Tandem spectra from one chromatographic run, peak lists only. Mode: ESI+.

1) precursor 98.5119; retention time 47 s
-----
87.003 999
96.004 780
-----

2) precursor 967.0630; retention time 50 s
-----
228.121 225
460.835 437
483.739 246
565.960 221
591.997 203
803.835 324
823.666 225
845.957 221
910.052 225
922.015 999
-----

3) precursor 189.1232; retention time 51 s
-----
84.958 565
125.101 450
132.104 999
133.102 369
142.985 270
143.116 442
155.066 303
172.095 311
173.087 720
189.121 753
-----

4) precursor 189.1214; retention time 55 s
-----
89.979 837
130.966 999
132.103 762
143.118 799
143.128 587
143.133 712
152.961 587
155.068 462
162.009 537
171.108 537
-----

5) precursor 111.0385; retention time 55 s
-----
87.006 374
98.888 76
99.013 999
111.039 461
-----

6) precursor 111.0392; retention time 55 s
-----
88.019 356
97.023 398
99.014 999
100.036 552
105.012 91
-----

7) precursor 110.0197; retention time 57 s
-----
98.510 999
99.015 675
99.530 396
-----

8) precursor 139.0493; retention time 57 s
-----
84.958 999
102.970 447
103.959 430
116.966 252
121.027 520
139.048 528
-----

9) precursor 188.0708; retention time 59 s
-----
144.076 339
146.063 823
153.089 314
166.111 289
172.103 352
188.073 999
-----

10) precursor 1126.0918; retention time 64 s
-----
188.068 999
188.101 369
205.098 574
206.103 359
287.069 338
729.906 297
835.920 307
921.994 758
976.159 405
1032.073 277
-----

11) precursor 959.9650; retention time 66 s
-----
487.919 312
622.895 296
725.964 440
751.112 408
755.946 424
802.984 336
814.403 312
855.820 512
945.956 440
959.972 999
-----

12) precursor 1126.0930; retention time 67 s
-----
116.062 377
188.074 999
205.097 970
223.095 325
250.069 354
715.988 280
760.994 291
882.309 303
922.004 291
1010.707 291
-----

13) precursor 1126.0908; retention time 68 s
-----
188.071 518
205.097 999
206.098 232
209.056 139
309.177 159
632.048 150
922.000 368
982.018 159
1009.557 150
1059.671 198
-----

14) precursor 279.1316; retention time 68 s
-----
136.074 999
175.089 347
203.069 233
205.086 305
209.948 305
218.108 227
220.989 317
221.184 221
257.112 215
263.101 221
-----

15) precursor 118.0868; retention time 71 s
-----
100.074 145
118.087 999
-----

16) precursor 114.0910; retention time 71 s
-----
86.607 255
114.091 999
-----

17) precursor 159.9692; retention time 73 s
-----
84.963 402
88.950 372
97.969 999
99.086 250
128.037 487
131.979 122
141.958 207
148.006 274
156.040 37
159.967 731
-----

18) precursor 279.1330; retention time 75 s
-----
136.077 675
143.104 657
149.099 721
177.099 481
181.055 647
205.182 453
233.135 999
239.931 453
254.033 509
261.109 518
-----

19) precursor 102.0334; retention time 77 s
-----
84.961 541
88.021 999
-----

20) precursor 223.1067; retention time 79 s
-----
115.058 152
125.089 48
138.058 112
166.086 999
200.970 464
201.980 440
215.959 48
223.110 655
-----

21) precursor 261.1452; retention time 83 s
-----
125.065 725
132.102 999
144.077 588
155.031 744
165.093 431
198.109 500
220.080 500
225.155 490
243.126 627
244.120 862
-----

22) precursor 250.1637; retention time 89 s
-----
101.057 859
139.055 964
155.021 105
193.090 999
214.032 666
215.133 754
-----

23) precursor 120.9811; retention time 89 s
-----
81.523 389
90.521 611
90.542 527
97.027 479
99.528 534
102.971 999
108.532 118
117.508 160
-----

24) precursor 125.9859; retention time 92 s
-----
106.989 999
124.051 999
-----

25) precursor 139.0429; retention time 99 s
-----
84.959 999
93.048 300
102.971 673
111.061 226
115.970 460
116.964 300
120.984 313
-----

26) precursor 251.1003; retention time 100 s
-----
93.071 611
117.088 970
149.094 477
157.070 611
186.110 909
193.088 999
193.123 641
209.030 805
235.021 776
239.150 880
-----

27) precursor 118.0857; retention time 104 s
-----
94.995 140
118.086 999
-----

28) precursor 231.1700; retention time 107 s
-----
116.043 145
125.058 106
132.106 152
133.105 100
155.140 124
190.818 122
195.132 119
203.174 135
219.936 135
231.169 999
-----

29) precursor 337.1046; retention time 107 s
-----
109.100 587
116.073 555
129.099 809
149.026 761
193.076 698
287.113 650
302.101 507
319.127 999
319.667 634
337.108 571
-----

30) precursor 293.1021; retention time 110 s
-----
107.067 408
160.061 999
163.114 506
174.913 373
182.105 570
189.133 549
219.249 415
247.097 422
275.263 401
293.102 584
-----

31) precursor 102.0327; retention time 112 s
-----
81.976 118
88.023 551
97.026 999
-----

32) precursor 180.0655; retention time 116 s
-----
105.034 814
106.036 999
109.953 514
137.072 685
143.959 942
145.082 842
147.982 300
157.836 357
158.897 671
161.041 385
-----

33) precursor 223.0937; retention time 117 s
-----
104.050 354
107.904 393
119.050 496
134.090 329
139.962 354
141.958 245
159.968 309
169.089 264
207.118 419
223.091 999
-----

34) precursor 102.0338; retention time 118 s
-----
78.808 428
89.020 485
90.527 457
97.028 999
99.536 614
-----

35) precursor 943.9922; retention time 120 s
-----
276.052 356
343.106 356
442.964 377
449.085 412
528.925 363
578.866 475
593.894 377
613.441 405
658.197 405
943.985 999
-----

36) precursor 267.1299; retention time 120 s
-----
95.084 307
118.093 323
140.996 208
207.106 229
211.932 297
224.124 291
244.940 260
249.083 291
249.133 333
267.132 999
-----

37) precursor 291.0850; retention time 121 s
-----
123.045 482
136.948 503
139.037 999
160.063 552
165.062 412
168.113 475
249.164 433
270.018 419
273.078 461
291.083 734
-----

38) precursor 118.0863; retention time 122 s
-----
116.966 193
117.966 311
118.048 322
118.087 999
-----

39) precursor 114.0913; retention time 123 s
-----
113.024 122
113.963 344
114.071 272
114.092 999
-----

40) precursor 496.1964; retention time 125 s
-----
120.080 259
153.053 251
185.057 280
185.081 999
187.085 272
226.918 289
282.096 255
292.195 276
311.113 276
493.927 305
-----

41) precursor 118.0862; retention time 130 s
-----
82.942 41
118.087 999
-----

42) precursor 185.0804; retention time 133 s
-----
117.987 326
132.981 337
140.037 359
141.958 281
153.053 550
154.061 281
166.991 326
169.084 303
170.054 337
185.077 999
-----

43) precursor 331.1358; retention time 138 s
-----
105.032 69
137.060 81
149.059 245
150.033 75
167.067 104
179.044 88
185.138 77
237.116 76
276.904 84
331.137 999
-----

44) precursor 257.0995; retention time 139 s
-----
86.098 86
121.089 86
140.074 90
156.083 79
181.122 80
191.175 89
209.085 76
221.125 83
239.151 150
257.101 999
-----

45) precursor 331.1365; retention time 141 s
-----
122.036 31
137.060 112
144.110 33
149.060 125
167.072 59
205.097 51
228.142 36
284.175 35
328.662 35
331.137 999
-----

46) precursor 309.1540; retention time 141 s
-----
111.044 714
121.109 557
155.067 663
173.077 628
185.085 478
203.095 442
217.108 999
268.045 478
291.144 806
307.191 435
-----

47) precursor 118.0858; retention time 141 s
-----
116.967 196
117.056 265
117.966 257
118.087 999
-----

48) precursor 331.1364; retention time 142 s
-----
93.071 24
116.069 41
137.061 26
149.059 137
167.070 29
179.225 22
205.060 27
295.189 23
327.700 24
331.137 999
-----

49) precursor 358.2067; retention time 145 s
-----
103.039 304
105.036 304
118.108 320
130.090 430
151.040 403
155.111 392
160.082 353
163.074 999
188.120 403
307.188 331
-----

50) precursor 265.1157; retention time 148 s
-----
123.043 954
132.097 999
134.090 984
163.074 820
163.117 880
174.007 910
205.126 596
211.134 730
231.121 701
249.158 924
-----

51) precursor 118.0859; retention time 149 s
-----
108.961 182
118.086 999
-----

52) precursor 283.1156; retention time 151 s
-----
120.069 282
133.086 194
147.077 216
192.103 241
223.149 176
235.170 205
241.014 205
265.133 168
265.250 168
283.117 999
-----

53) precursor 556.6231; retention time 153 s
-----
161.064 341
187.106 333
344.208 287
347.148 505
353.161 421
382.206 306
447.250 386
550.612 287
553.069 337
556.620 999
-----

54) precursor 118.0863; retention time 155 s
-----
102.056 175
118.086 999
-----

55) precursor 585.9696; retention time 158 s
-----
106.047 261
165.077 176
183.113 178
186.131 170
217.077 195
253.096 282
480.215 160
550.623 205
579.631 168
585.966 999
-----

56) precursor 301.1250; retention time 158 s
-----
88.036 470
123.114 621
133.054 554
149.058 479
159.095 520
166.126 479
191.104 462
249.155 537
284.155 999
301.126 999
-----

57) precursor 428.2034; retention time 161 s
-----
184.072 999
241.171 437
273.133 481
286.150 462
311.036 431
355.133 456
391.956 468
392.327 406
409.223 518
428.203 718
-----

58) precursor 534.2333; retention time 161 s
-----
123.037 389
135.045 383
137.059 813
143.123 401
213.113 412
223.090 383
224.050 412
271.097 999
402.739 407
481.181 558
-----

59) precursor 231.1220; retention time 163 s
-----
111.080 733
149.097 460
157.085 706
160.131 433
175.096 619
185.133 440
186.113 500
197.117 420
213.126 466
231.120 999
-----

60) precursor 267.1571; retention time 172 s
-----
93.073 285
111.048 322
149.104 308
157.058 388
185.079 290
208.077 327
235.006 345
248.142 294
249.112 579
267.157 999
-----

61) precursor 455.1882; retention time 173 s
-----
173.080 264
181.047 372
228.154 281
239.087 999
240.090 368
341.095 281
342.024 272
406.212 303
452.724 264
455.195 303
-----

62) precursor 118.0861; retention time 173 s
-----
100.957 138
118.087 999
-----

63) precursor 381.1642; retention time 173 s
-----
108.052 424
181.055 810
225.086 515
239.144 462
297.142 424
334.125 424
351.061 553
363.157 583
379.212 840
381.168 999
-----

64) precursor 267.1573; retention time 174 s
-----
117.086 337
120.079 337
141.091 607
152.038 460
167.109 362
175.034 380
191.104 362
196.127 362
251.183 380
267.155 999
-----

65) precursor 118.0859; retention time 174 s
-----
76.308 96
118.087 999
-----

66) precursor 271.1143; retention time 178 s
-----
135.112 112
177.160 97
179.025 133
197.083 114
235.106 110
244.159 109
253.111 97
255.168 107
259.060 133
271.116 999
-----

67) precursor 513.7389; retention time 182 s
-----
120.083 190
149.061 168
166.085 184
181.049 999
192.031 168
199.063 199
247.133 176
267.151 156
273.115 195
343.102 164
-----

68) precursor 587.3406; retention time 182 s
-----
102.054 467
171.124 394
192.089 440
201.122 408
263.098 486
300.155 480
341.146 394
437.728 394
503.921 447
587.333 999
-----

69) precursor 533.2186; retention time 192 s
-----
114.102 312
140.068 396
143.106 363
204.088 380
293.109 396
309.121 524
326.132 435
517.289 340
529.107 340
533.222 999
-----

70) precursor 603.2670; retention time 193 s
-----
197.097 111
201.046 121
245.068 420
246.073 237
263.082 278
265.103 120
415.162 999
415.208 124
416.165 121
433.171 174
-----

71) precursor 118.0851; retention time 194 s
-----
100.034 181
102.052 169
118.085 999
-----

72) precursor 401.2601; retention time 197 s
-----
91.053 617
111.071 591
129.058 695
133.084 999
138.144 599
177.115 903
306.073 608
306.192 625
383.221 660
384.243 608
-----

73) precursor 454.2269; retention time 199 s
-----
83.065 510
106.049 544
133.029 476
165.108 476
173.077 523
201.102 605
211.088 482
217.109 612
233.087 510
419.196 999
-----

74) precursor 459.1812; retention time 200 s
-----
95.051 350
146.126 250
213.114 275
213.161 296
221.069 250
228.127 258
406.994 246
448.125 300
457.261 262
459.183 999
-----

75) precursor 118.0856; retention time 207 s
-----
89.858 253
118.087 999
-----

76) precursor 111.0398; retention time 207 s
-----
87.002 730
88.023 462
91.029 655
93.045 483
94.937 569
97.029 999
99.009 569
99.023 226
111.043 526
-----

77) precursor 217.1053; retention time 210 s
-----
114.090 457
125.094 411
166.097 551
173.081 560
181.119 467
182.124 467
187.069 243
200.950 569
201.111 999
203.055 261
-----

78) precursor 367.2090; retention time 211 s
-----
101.069 166
183.099 169
251.129 185
309.163 268
333.192 223
348.232 188
349.202 175
353.232 172
365.196 472
367.213 999
-----

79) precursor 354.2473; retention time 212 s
-----
98.874 583
129.090 703
133.083 999
141.059 675
173.110 638
191.134 694
205.160 546
321.168 657
322.163 574
354.243 749
-----

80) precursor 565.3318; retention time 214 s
-----
84.082 720
104.050 720
151.038 697
184.131 732
277.162 743
293.204 999
325.063 732
358.140 743
460.288 813
557.228 732
-----

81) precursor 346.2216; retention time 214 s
-----
123.081 558
155.068 583
156.115 724
173.132 608
184.131 549
217.120 516
261.829 708
293.210 999
308.104 516
336.182 524
-----

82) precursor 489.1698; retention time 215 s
-----
125.096 503
163.109 369
221.143 382
274.067 369
298.075 363
401.188 363
433.178 369
459.189 369
486.857 490
489.175 999
-----

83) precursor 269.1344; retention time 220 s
-----
109.098 604
135.080 465
178.132 449
209.117 434
217.076 418
233.159 418
239.107 511
260.072 573
263.140 426
269.137 999
-----

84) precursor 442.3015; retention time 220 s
-----
103.074 129
147.101 75
171.121 57
173.111 62
317.017 56
336.062 63
425.273 83
427.286 58
440.330 61
442.302 999
-----

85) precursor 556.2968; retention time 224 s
-----
112.086 329
140.068 999
208.155 307
209.079 273
262.218 286
318.119 303
331.087 406
525.501 290
539.273 406
553.333 290
-----

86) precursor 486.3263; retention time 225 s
-----
87.043 104
103.073 205
104.081 107
129.093 218
147.104 122
173.118 191
177.118 128
272.164 125
433.265 104
486.328 999
-----

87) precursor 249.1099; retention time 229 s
-----
97.062 731
135.080 984
148.035 999
174.120 954
183.174 716
192.023 89
241.106 641
-----

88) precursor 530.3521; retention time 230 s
-----
102.076 87
103.077 150
104.078 163
133.083 89
147.102 131
199.095 83
235.152 83
263.101 92
518.615 84
530.350 999
-----

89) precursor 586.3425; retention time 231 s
-----
173.078 314
186.086 278
217.111 300
307.090 376
326.161 314
407.251 278
417.139 340
419.713 296
553.017 273
586.341 999
-----

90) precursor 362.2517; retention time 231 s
-----
93.073 715
101.061 666
124.108 512
145.102 528
163.077 999
181.049 536
221.155 503
230.849 520
279.211 503
308.237 666
-----

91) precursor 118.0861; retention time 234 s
-----
94.929 427
118.086 999
-----

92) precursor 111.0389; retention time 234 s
-----
79.020 999
87.004 819
88.021 749
96.005 888
100.030 874
100.056 180
-----

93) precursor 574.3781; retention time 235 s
-----
109.100 543
129.057 639
129.101 508
153.094 552
273.067 508
279.042 622
357.125 543
395.273 543
405.131 579
574.376 999
-----

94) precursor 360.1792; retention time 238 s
-----
127.081 657
155.101 620
163.076 999
179.107 574
202.167 592
253.194 574
255.137 759
290.210 620
307.191 666
338.222 527
-----

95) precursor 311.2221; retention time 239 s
-----
95.088 954
114.094 531
127.110 603
151.108 567
155.108 765
165.131 657
183.094 585
209.122 999
248.155 621
295.191 747
-----

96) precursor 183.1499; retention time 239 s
-----
97.971 465
97.993 550
131.972 465
141.972 387
156.075 395
156.968 349
159.969 496
165.009 403
173.085 488
183.151 999
-----

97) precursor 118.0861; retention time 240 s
-----
116.966 109
117.967 183
118.048 132
118.087 999
-----

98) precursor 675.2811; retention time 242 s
-----
142.086 319
191.071 282
237.965 282
260.101 296
308.184 342
337.093 278
354.204 389
364.131 301
400.228 310
675.286 999
-----

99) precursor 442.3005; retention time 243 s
-----
87.048 62
103.076 339
147.101 207
148.105 62
164.057 66
177.112 69
279.181 68
335.220 66
401.228 67
442.301 999
-----

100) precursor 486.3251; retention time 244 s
-----
103.075 226
133.084 326
135.119 128
147.100 235
166.090 124
177.114 156
307.170 150
370.253 133
435.286 126
486.328 999
-----

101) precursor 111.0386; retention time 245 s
-----
88.022 842
90.527 933
97.025 450
98.512 999
98.787 85
99.012 496
106.401 39
107.516 490
108.516 431
108.536 522
-----

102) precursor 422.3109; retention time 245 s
-----
85.040 443
119.082 512
151.111 437
165.123 437
229.141 649
269.174 999
321.172 443
351.247 562
369.270 912
420.756 450
-----

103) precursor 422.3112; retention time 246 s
-----
121.097 753
185.138 520
189.075 471
204.107 535
229.143 598
267.157 528
269.170 999
295.223 457
369.262 774
376.101 457
-----

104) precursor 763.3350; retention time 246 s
-----
167.065 354
200.049 259
205.088 190
225.110 187
243.141 226
327.120 229
345.119 190
528.207 190
706.820 253
763.333 999
-----

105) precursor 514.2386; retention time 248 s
-----
133.089 526
155.096 496
175.039 519
191.104 503
205.157 480
209.152 938
217.108 633
219.079 869
281.123 663
497.210 999
-----

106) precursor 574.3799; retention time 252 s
-----
88.042 167
103.077 284
120.089 185
133.088 223
143.107 170
147.098 152
150.062 183
289.164 162
383.147 155
574.377 999
-----

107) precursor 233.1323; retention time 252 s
-----
91.054 496
153.089 360
173.075 387
187.028 347
192.092 299
204.073 245
217.106 890
218.112 292
218.144 285
233.136 999
-----

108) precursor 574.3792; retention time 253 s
-----
102.068 511
140.069 470
187.129 392
270.841 404
309.187 369
326.115 380
345.116 440
354.212 410
568.609 511
574.384 999
-----

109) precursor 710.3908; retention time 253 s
-----
107.071 299
121.032 256
133.027 265
165.080 273
278.192 999
279.190 790
293.164 265
345.179 256
425.156 282
675.760 282
-----

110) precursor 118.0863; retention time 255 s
-----
80.944 202
118.086 999
-----

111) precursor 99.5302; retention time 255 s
-----
82.087 467
88.021 451
97.028 999
-----

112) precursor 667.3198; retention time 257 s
-----
133.089 467
155.066 550
176.122 443
205.049 461
217.105 999
243.148 473
279.062 443
289.188 473
309.170 502
433.206 520
-----

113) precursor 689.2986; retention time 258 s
-----
133.093 109
163.109 95
165.084 109
174.083 100
205.157 104
214.000 104
348.236 112
434.217 97
473.202 98
689.300 999
-----

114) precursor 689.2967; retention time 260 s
-----
133.086 184
201.125 308
213.103 193
241.826 190
311.141 173
391.122 198
441.133 215
555.788 212
650.335 228
689.298 999
-----

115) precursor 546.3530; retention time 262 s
-----
97.066 768
99.040 670
111.082 790
133.087 823
226.891 659
243.160 702
292.167 692
293.218 736
358.189 724
423.121 999
-----

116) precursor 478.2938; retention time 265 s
-----
99.040 358
111.074 352
191.164 384
201.115 373
207.103 715
245.073 363
261.109 999
372.701 484
443.267 379
461.285 400
-----

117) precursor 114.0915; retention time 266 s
-----
114.091 999
114.109 192
-----

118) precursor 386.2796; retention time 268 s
-----
119.087 345
136.089 349
175.120 336
177.144 296
182.092 407
244.162 261
250.163 274
285.186 261
363.005 283
386.285 999
-----

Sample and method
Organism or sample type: Homo sapiens
Acquired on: maXis
Method: C18 positive ESI, maXis Q-TOF
Clinical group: healthy
Treatment: personal products resumed
Time: week 9
Material: skin swab, Face
Dataset: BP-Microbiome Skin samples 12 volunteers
